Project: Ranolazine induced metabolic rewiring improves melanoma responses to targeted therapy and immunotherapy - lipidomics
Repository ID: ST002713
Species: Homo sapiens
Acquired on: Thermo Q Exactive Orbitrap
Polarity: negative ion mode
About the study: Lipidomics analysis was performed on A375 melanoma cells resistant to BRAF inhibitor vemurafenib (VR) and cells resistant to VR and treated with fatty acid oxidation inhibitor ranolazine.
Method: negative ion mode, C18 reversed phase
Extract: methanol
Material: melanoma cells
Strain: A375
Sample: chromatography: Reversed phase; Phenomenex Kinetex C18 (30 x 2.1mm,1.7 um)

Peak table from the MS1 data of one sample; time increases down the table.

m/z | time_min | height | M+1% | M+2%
461.2758 | 2.91 | 4.2e4 | - | -
1382.8166 | 2.92 | 1.6e5 | 84 | 36
783.5006 | 2.92 | 1.2e5 | - | -
968.5108 | 2.92 | 7.9e4 | - | -
375.2934 | 2.92 | 7.8e4 | - | -
613.5625 | 2.92 | 7.2e4 | - | -
669.4521 | 2.92 | 6.4e4 | - | -
413.2540 | 2.92 | 4.5e4 | - | -
515.2859 | 2.92 | 3.9e4 | - | -
983.4601 | 2.93 | 1.0e5 | 73 | -
845.4281 | 2.93 | 8.1e4 | - | -
619.4345 | 2.93 | 5.7e4 | - | -
153.1023 | 2.93 | 4.9e4 | - | -
315.1088 | 2.93 | 4.2e4 | - | -
361.2236 | 2.93 | 3.6e4 | - | -
323.2956 | 2.93 | 5.2e4 | - | -
895.5345 | 2.94 | 9.3e4 | 64 | -
329.2883 | 2.94 | 8.2e4 | - | -
361.3114 | 2.94 | 7.8e4 | - | -
707.4877 | 2.94 | 6.4e4 | - | -
771.9319 | 2.94 | 5.0e4 | - | -
168.1021 | 2.94 | 3.5e4 | - | -
795.5197 | 2.95 | 1.1e5 | - | -
136.0755 | 2.95 | 5.4e4 | - | -
207.1386 | 2.95 | 4.2e4 | - | -
429.1078 | 2.95 | 4.1e4 | - | -
775.9524 | 2.97 | 1.5e5 | 79 | -
481.4627 | 2.97 | 6.4e4 | - | -
269.1509 | 2.97 | 4.2e4 | - | -
135.8936 | 2.97 | 9.9e4 | - | -
952.5174 | 2.97 | 6.6e4 | - | -
719.5359 | 2.97 | 4.0e4 | - | -
387.3270 | 2.98 | 1.3e5 | - | -
798.5313 | 2.98 | 1.1e5 | - | -
659.5120 | 2.98 | 9.2e4 | - | -
183.1018 | 2.98 | 6.4e4 | - | -
239.0923 | 2.98 | 4.9e4 | - | -
961.4752 | 2.99 | 1.1e5 | - | -
466.4348 | 2.99 | 1.1e5 | - | -
479.4474 | 2.99 | 8.7e4 | - | -
269.1760 | 2.99 | 6.6e4 | - | -
535.4735 | 2.99 | 6.4e4 | - | -
297.1530 | 2.99 | 5.9e4 | - | -
539.3256 | 2.99 | 5.8e4 | - | -
301.2022 | 2.99 | 5.5e4 | - | -
623.5257 | 2.99 | 5.2e4 | - | -
443.2649 | 2.99 | 4.8e4 | - | -
533.2972 | 2.99 | 4.7e4 | - | -
337.3114 | 3.01 | 1.6e5 | - | -
697.4815 | 3.01 | 1.0e5 | - | -
593.5154 | 3.01 | 9.4e4 | 51 | -
679.6246 | 3.01 | 9.1e4 | - | -
581.5158 | 3.01 | 8.0e4 | - | -
685.4824 | 3.01 | 6.1e4 | - | -
215.1649 | 3.01 | 5.6e4 | - | -
383.2440 | 3.01 | 5.5e4 | - | -
477.2340 | 3.01 | 5.2e4 | - | -
403.2338 | 3.01 | 4.6e4 | - | -
467.4469 | 3.01 | 4.5e4 | - | -
707.4283 | 3.01 | 1.8e5 | - | -
783.3795 | 3.01 | 1.7e5 | - | -
607.5675 | 3.01 | 6.9e4 | - | -
503.2864 | 3.01 | 6.3e4 | - | -
517.3018 | 3.01 | 6.3e4 | - | -
369.2647 | 3.01 | 5.7e4 | - | -
451.3794 | 3.01 | 5.0e4 | - | -
405.2132 | 3.01 | 4.6e4 | - | -
449.2945 | 3.03 | 1.2e5 | - | -
1225.7439 | 3.03 | 9.8e4 | - | -
215.1284 | 3.03 | 5.1e4 | - | -
693.6410 | 3.03 | 4.4e4 | - | -
329.2335 | 3.03 | 4.3e4 | - | -
647.4668 | 3.05 | 1.2e5 | - | -
505.4631 | 3.05 | 6.6e4 | - | -
861.4630 | 3.05 | 6.5e4 | - | -
433.2077 | 3.05 | 6.0e4 | - | -
397.2240 | 3.05 | 5.2e4 | - | -
1233.7840 | 3.06 | 1.3e5 | 87 | -
811.9637 | 3.06 | 1.2e5 | 78 | -
776.9595 | 3.06 | 1.2e5 | - | -
760.9469 | 3.06 | 1.1e5 | 74 | -
765.5382 | 3.06 | 7.2e4 | - | -
509.4952 | 3.06 | 7.1e4 | - | -
346.1773 | 3.06 | 7.0e4 | - | -
687.4987 | 3.06 | 6.2e4 | - | -
688.4958 | 3.06 | 6.1e4 | - | -
1022.6618 | 3.07 | 1.2e5 | - | -
551.5051 | 3.07 | 8.9e4 | - | -
649.6143 | 3.07 | 8.3e4 | - | -
283.1917 | 3.07 | 8.1e4 | - | -
521.4940 | 3.07 | 8.1e4 | - | -
333.1556 | 3.07 | 6.4e4 | - | -
730.5474 | 3.07 | 6.4e4 | - | -
509.4574 | 3.08 | 6.8e4 | - | -
491.2865 | 3.08 | 4.9e4 | - | -
253.1444 | 3.08 | 4.5e4 | - | -
207.1384 | 3.08 | 4.2e4 | - | -
699.4974 | 3.09 | 1.8e5 | - | -
326.0779 | 3.09 | 1.3e5 | - | -
792.5567 | 3.09 | 9.1e4 | - | -
723.4998 | 3.09 | 9.1e4 | - | -
722.5328 | 3.09 | 8.6e4 | - | -
1450.8799 | 3.09 | 8.4e4 | 86 | -
888.4745 | 3.09 | 8.3e4 | - | -
740.5257 | 3.09 | 5.7e4 | - | -
129.0908 | 3.09 | 4.7e4 | - | -
385.2961 | 3.09 | 4.0e4 | - | -
901.5805 | 3.09 | 1.8e5 | 52 | -
224.0272 | 3.09 | 1.4e5 | - | -
875.4759 | 3.09 | 1.4e5 | - | -
1247.8009 | 3.09 | 1.3e5 | 77 | -
939.5960 | 3.09 | 1.0e5 | - | -
225.0248 | 3.09 | 1.0e5 | - | -
327.0754 | 3.09 | 8.9e4 | - | -
241.0563 | 3.09 | 8.0e4 | - | -
240.0584 | 3.09 | 7.1e4 | - | -
400.0977 | 3.09 | 5.9e4 | - | -
257.1759 | 3.09 | 5.7e4 | - | -
256.1999 | 3.09 | 3.9e4 | - | -
686.4766 | 3.10 | 1.3e5 | - | -
655.4212 | 3.10 | 1.1e5 | - | -
842.9811 | 3.10 | 9.9e4 | 69 | -
519.3909 | 3.10 | 8.9e4 | - | -
148.0756 | 3.10 | 8.4e4 | - | -
368.3615 | 3.10 | 8.3e4 | - | -
523.5097 | 3.10 | 7.8e4 | - | -
137.0708 | 3.10 | 6.9e4 | - | -
373.2236 | 3.10 | 5.6e4 | - | -
748.9472 | 3.12 | 1.4e5 | 78 | -
799.9625 | 3.12 | 1.1e5 | 92 | -
1491.1146 | 3.12 | 1.0e5 | - | -
877.5800 | 3.13 | 1.8e5 | - | -
876.5743 | 3.13 | 1.7e5 | - | -
731.9447 | 3.13 | 1.1e5 | 98 | -
287.1866 | 3.13 | 4.8e4 | - | -
767.5197 | 3.14 | 1.8e5 | - | -
940.6051 | 3.14 | 7.6e4 | - | -
159.0652 | 3.14 | 4.3e4 | - | -
764.6009 | 3.16 | 1.6e5 | - | -
700.4941 | 3.16 | 1.4e5 | - | -
1493.1266 | 3.16 | 9.3e4 | - | -
605.5516 | 3.16 | 7.6e4 | - | -
375.2025 | 3.16 | 6.5e4 | - | -
501.2708 | 3.16 | 5.8e4 | - | -
533.3521 | 3.17 | 1.3e5 | - | -
593.5518 | 3.17 | 1.3e5 | - | -
1249.8150 | 3.17 | 1.3e5 | 83 | -
360.2393 | 3.17 | 1.3e5 | - | -
415.2344 | 3.17 | 1.2e5 | - | -
341.2334 | 3.17 | 1.2e5 | - | -
721.6722 | 3.17 | 1.0e5 | - | -
637.5779 | 3.17 | 1.0e5 | - | -
845.5077 | 3.17 | 1.0e5 | - | -
614.3589 | 3.17 | 1.0e5 | - | -
547.5097 | 3.17 | 1.0e5 | - | -
623.5624 | 3.17 | 9.6e4 | - | -
383.2805 | 3.17 | 9.6e4 | - | -
941.6116 | 3.17 | 9.1e4 | - | -
433.2445 | 3.17 | 8.7e4 | - | -
477.2705 | 3.17 | 7.7e4 | - | -
311.2230 | 3.17 | 7.2e4 | - | -
385.1869 | 3.17 | 7.2e4 | - | -
313.1295 | 3.17 | 7.1e4 | - | -
445.2082 | 3.17 | 6.9e4 | - | -
1452.8956 | 3.17 | 6.8e4 | 120 | -
345.2284 | 3.17 | 6.7e4 | - | -
361.1870 | 3.17 | 6.7e4 | - | -
387.1662 | 3.17 | 6.7e4 | - | -
503.2866 | 3.17 | 6.0e4 | - | -
429.2495 | 3.17 | 6.0e4 | - | -
253.1808 | 3.17 | 5.9e4 | - | -
533.2972 | 3.17 | 5.8e4 | - | -
311.1502 | 3.17 | 5.8e4 | - | -
843.5530 | 3.19 | 1.7e5 | - | -
619.5675 | 3.19 | 1.4e5 | - | -
445.2445 | 3.19 | 1.4e5 | - | -
677.6092 | 3.19 | 1.3e5 | - | -
273.0982 | 3.19 | 1.3e5 | - | -
635.5622 | 3.19 | 1.2e5 | - | -
473.2822 | 3.19 | 1.2e5 | - | -
431.2293 | 3.19 | 1.2e5 | - | -
297.0473 | 3.19 | 1.2e5 | - | -
473.2393 | 3.19 | 1.0e5 | - | -
313.2387 | 3.19 | 9.9e4 | - | -
732.9507 | 3.19 | 9.7e4 | - | -
365.1640 | 3.19 | 9.7e4 | - | -
429.2135 | 3.19 | 9.4e4 | - | -
551.5413 | 3.19 | 9.4e4 | - | -
357.1558 | 3.19 | 7.7e4 | - | -
447.2239 | 3.19 | 7.3e4 | - | -
347.1712 | 3.19 | 7.0e4 | - | -
297.1344 | 3.19 | 7.0e4 | - | -
401.1818 | 3.19 | 6.5e4 | - | -
467.4473 | 3.19 | 6.1e4 | - | -
807.5522 | 3.21 | 1.4e5 | - | -
563.5412 | 3.21 | 9.5e4 | - | -
425.3275 | 3.21 | 8.7e4 | - | -
225.1129 | 3.21 | 7.2e4 | - | -
343.2127 | 3.21 | 6.8e4 | - | -
889.6439 | 3.22 | 1.5e5 | - | -
942.6218 | 3.22 | 1.3e5 | - | -
919.6263 | 3.22 | 1.2e5 | - | -
1472.0668 | 3.22 | 1.1e5 | - | -
459.2604 | 3.22 | 1.1e5 | - | -
646.4819 | 3.22 | 8.6e4 | - | -
365.2186 | 3.22 | 8.4e4 | - | -
467.4107 | 3.23 | 1.1e5 | - | -
691.6610 | 3.23 | 9.7e4 | - | -
371.2081 | 3.23 | 9.1e4 | - | -
361.2234 | 3.23 | 6.8e4 | - | -
283.1663 | 3.25 | 1.7e5 | - | -
1481.0778 | 3.25 | 1.4e5 | - | -
140.0705 | 3.25 | 1.3e5 | - | -
211.1337 | 3.25 | 1.3e5 | - | -
229.1442 | 3.25 | 1.2e5 | - | -
269.1508 | 3.25 | 1.0e5 | - | -
201.1126 | 3.25 | 1.0e5 | - | -
271.1917 | 3.25 | 9.2e4 | - | -
665.6095 | 3.25 | 8.4e4 | - | -
153.0910 | 3.25 | 8.2e4 | - | -
635.5988 | 3.27 | 1.2e5 | - | -
1474.0826 | 3.27 | 1.2e5 | - | -
401.2184 | 3.27 | 1.0e5 | - | -
169.0861 | 3.27 | 9.8e4 | - | -
375.1663 | 3.27 | 7.2e4 | - | -
926.6116 | 3.29 | 1.6e5 | - | -
763.7184 | 3.29 | 1.1e5 | - | -
341.1971 | 3.29 | 9.8e4 | - | -
871.5800 | 3.29 | 8.3e4 | - | -
287.1502 | 3.29 | 8.1e4 | - | -
419.2290 | 3.29 | 8.0e4 | - | -
1190.7788 | 3.29 | 1.8e5 | 78 | -
842.4646 | 3.29 | 1.4e5 | - | -
589.5571 | 3.29 | 1.3e5 | - | -
830.5340 | 3.29 | 1.2e5 | - | -
213.0764 | 3.29 | 9.9e4 | - | -
661.6150 | 3.29 | 8.3e4 | - | -
303.2331 | 3.29 | 7.7e4 | - | -
848.5427 | 3.31 | 1.7e5 | - | -
357.1926 | 3.31 | 1.6e5 | - | -
877.6165 | 3.31 | 1.4e5 | - | -
829.5362 | 3.31 | 1.4e5 | - | -
417.2134 | 3.31 | 1.3e5 | - | -
389.1822 | 3.31 | 1.2e5 | - | -
605.5880 | 3.31 | 1.2e5 | - | -
719.6564 | 3.31 | 1.2e5 | - | -
475.2552 | 3.31 | 1.0e5 | - | -
1485.0969 | 3.31 | 9.9e4 | - | -
461.2403 | 3.31 | 8.7e4 | - | -
399.2024 | 3.31 | 8.1e4 | - | -
357.2285 | 3.31 | 7.1e4 | - | -
836.5836 | 3.31 | 7.0e4 | - | -
1029.7307 | 3.34 | 1.8e5 | - | -
283.1553 | 3.34 | 8.9e4 | - | -
359.2077 | 3.34 | 8.6e4 | - | -
805.7664 | 3.34 | 8.6e4 | - | -
325.2386 | 3.34 | 8.0e4 | - | -
547.4225 | 3.34 | 7.7e4 | - | -
1478.1130 | 3.35 | 1.7e5 | - | -
813.5408 | 3.35 | 1.1e5 | - | -
1173.8023 | 3.35 | 1.1e5 | - | -
399.2389 | 3.35 | 1.0e5 | - | -
928.6272 | 3.35 | 9.9e4 | - | -
401.1819 | 3.35 | 8.5e4 | - | -
489.2708 | 3.35 | 8.3e4 | - | -
395.3895 | 3.38 | 1.6e5 | - | -
814.6423 | 3.38 | 1.4e5 | - | -
1496.1061 | 3.38 | 1.3e5 | - | -
413.2183 | 3.38 | 9.5e4 | - | -
880.6443 | 3.40 | 1.4e5 | 76 | -
1017.7294 | 3.40 | 1.3e5 | - | -
807.5508 | 3.40 | 1.1e5 | - | -
761.7030 | 3.40 | 9.2e4 | - | -
225.1130 | 3.40 | 7.5e4 | - | -
343.2126 | 3.40 | 7.3e4 | - | -
1044.7579 | 3.44 | 1.7e5 | 68 | -
784.5859 | 3.44 | 1.5e5 | - | -
882.6599 | 3.44 | 1.5e5 | - | -
798.6558 | 3.44 | 1.3e5 | - | -
828.6581 | 3.44 | 1.7e5 | - | -
716.5584 | 3.44 | 1.1e5 | - | -
433.2448 | 3.44 | 9.7e4 | - | -
895.7019 | 3.44 | 8.3e4 | - | -
950.6876 | 3.46 | 1.7e5 | 52 | -
665.5374 | 3.46 | 1.4e5 | - | -
1369.9180 | 3.46 | 1.1e5 | - | -
803.7505 | 3.46 | 7.8e4 | - | -
908.6767 | 3.46 | 6.9e4 | - | -
824.6185 | 3.47 | 1.7e5 | - | -
1058.7736 | 3.47 | 1.6e5 | - | -
926.6846 | 3.47 | 1.4e5 | - | -
998.7506 | 3.47 | 8.8e4 | - | -
652.5883 | 3.48 | 1.5e5 | - | -
644.5983 | 3.49 | 1.7e5 | - | -
834.6606 | 3.49 | 1.6e5 | - | -
690.6052 | 3.49 | 1.3e5 | - | -
689.5350 | 3.49 | 1.2e5 | - | -
1409.9516 | 3.49 | 1.2e5 | - | -
1445.9488 | 3.49 | 8.3e4 | - | -
1046.7744 | 3.50 | 1.3e5 | - | -
899.7267 | 3.50 | 1.2e5 | - | -
782.6074 | 3.50 | 1.2e5 | - | -
799.6650 | 3.50 | 1.1e5 | - | -
1436.9702 | 3.50 | 1.1e5 | - | -
347.1715 | 3.50 | 6.5e4 | - | -
667.5527 | 3.52 | 1.8e5 | - | -
896.7208 | 3.52 | 1.7e5 | - | -
849.6602 | 3.52 | 1.5e5 | - | -
902.6873 | 3.52 | 1.5e5 | - | -
928.7026 | 3.52 | 1.4e5 | - | -
952.7047 | 3.52 | 1.3e5 | - | -
1385.9501 | 3.52 | 1.0e5 | 78 | -
1118.3289 | 3.52 | 1.0e5 | 135 | -
187.0969 | 3.52 | 5.6e4 | - | -
1347.9348 | 3.53 | 1.5e5 | 90 | -
695.5963 | 3.53 | 1.5e5 | - | -
790.5645 | 3.53 | 1.3e5 | - | -
666.6054 | 3.53 | 1.2e5 | - | -
887.7246 | 3.53 | 1.2e5 | - | -
747.7244 | 3.53 | 1.2e5 | - | -
807.6061 | 3.53 | 1.2e5 | - | -
718.6369 | 3.53 | 9.9e4 | - | -
1131.3360 | 3.53 | 8.7e4 | 122 | -
136.8906 | 3.53 | 8.7e4 | - | -
397.3326 | 3.53 | 5.8e4 | - | -
712.4868 | 3.54 | 1.4e5 | - | -
850.6348 | 3.54 | 1.3e5 | - | -
1361.9500 | 3.54 | 1.3e5 | 74 | -
884.7208 | 3.55 | 1.5e5 | - | -
725.4945 | 3.55 | 1.2e5 | 101 | -
1463.9980 | 3.55 | 7.8e4 | - | -
732.6538 | 3.56 | 1.6e5 | - | -
758.6068 | 3.56 | 1.2e5 | - | -
784.6226 | 3.56 | 1.1e5 | - | -
1466.0120 | 3.57 | 1.6e5 | 71 | 59
862.6927 | 3.57 | 1.5e5 | - | -
700.4868 | 3.57 | 1.1e5 | - | -
1363.9624 | 3.57 | 1.1e5 | 76 | -
713.4943 | 3.57 | 1.1e5 | - | -
536.5496 | 3.57 | 9.3e4 | - | -
419.2298 | 3.58 | 7.2e4 | - | -
718.7168 | 3.59 | 1.2e5 | 47 | -
1109.3451 | 3.59 | 1.1e5 | - | -
1107.3404 | 3.59 | 1.1e5 | 139 | -
152.0708 | 3.59 | 7.9e4 | - | -
930.7176 | 3.59 | 7.5e4 | - | -
325.3118 | 3.59 | 6.8e4 | - | -
1120.8467 | 3.60 | 1.7e5 | 72 | -
155.9998 | 3.60 | 1.4e5 | - | -
156.2265 | 3.60 | 1.2e5 | - | -
156.1114 | 3.60 | 1.1e5 | - | -
789.7712 | 3.60 | 1.1e5 | - | -
678.6407 | 3.60 | 1.0e5 | - | -
297.2804 | 3.60 | 8.3e4 | - | -
605.4465 | 3.60 | 7.9e4 | - | -
457.2452 | 3.60 | 6.7e4 | - | -
727.5101 | 3.61 | 8.6e4 | - | -
642.5758 | 3.61 | 5.7e4 | - | -
211.1085 | 3.62 | 9.5e4 | - | -
149.0711 | 3.62 | 6.2e4 | - | -
228.1604 | 3.63 | 1.8e5 | - | -
170.1179 | 3.63 | 1.7e5 | - | -
286.1665 | 3.63 | 1.5e5 | - | -
212.1290 | 3.63 | 1.4e5 | - | -
269.1511 | 3.63 | 1.3e5 | - | -
137.0710 | 3.63 | 1.3e5 | - | -
169.0974 | 3.63 | 1.3e5 | - | -
226.1448 | 3.63 | 1.3e5 | - | -
153.1024 | 3.63 | 1.2e5 | - | -
216.1238 | 3.63 | 1.2e5 | - | -
183.1133 | 3.63 | 1.2e5 | - | -
209.1293 | 3.63 | 1.1e5 | - | -
223.1450 | 3.63 | 1.1e5 | - | -
159.1178 | 3.63 | 1.1e5 | - | -
157.0974 | 3.63 | 1.0e5 | - | -
198.1131 | 3.63 | 9.5e4 | - | -
168.1023 | 3.63 | 9.5e4 | - | -
167.0818 | 3.63 | 8.4e4 | - | -
195.1135 | 3.63 | 8.4e4 | - | -
228.1241 | 3.63 | 8.3e4 | - | -
182.0817 | 3.63 | 8.2e4 | - | -
181.0977 | 3.63 | 7.9e4 | - | -
197.1292 | 3.63 | 7.6e4 | - | -
163.0869 | 3.63 | 6.8e4 | - | -
224.1292 | 3.63 | 6.5e4 | - | -
180.1024 | 3.63 | 6.5e4 | - | -
143.0453 | 3.63 | 5.3e4 | - | -
728.5194 | 3.64 | 8.7e4 | - | -
641.5730 | 3.65 | 1.3e5 | - | -
591.6093 | 3.66 | 1.4e5 | 53 | -
694.6691 | 3.66 | 9.6e4 | - | -
736.6836 | 3.66 | 7.4e4 | - | -
1486.0743 | 3.66 | 4.3e4 | - | -
823.5822 | 3.67 | 3.9e4 | - | -
831.8187 | 3.68 | 6.8e4 | - | -
139.0867 | 3.68 | 6.2e4 | - | -
188.1288 | 3.68 | 4.8e4 | - | -
261.1459 | 3.68 | 4.3e4 | - | -
231.1351 | 3.68 | 4.1e4 | - | -
289.1664 | 3.68 | 3.9e4 | - | -
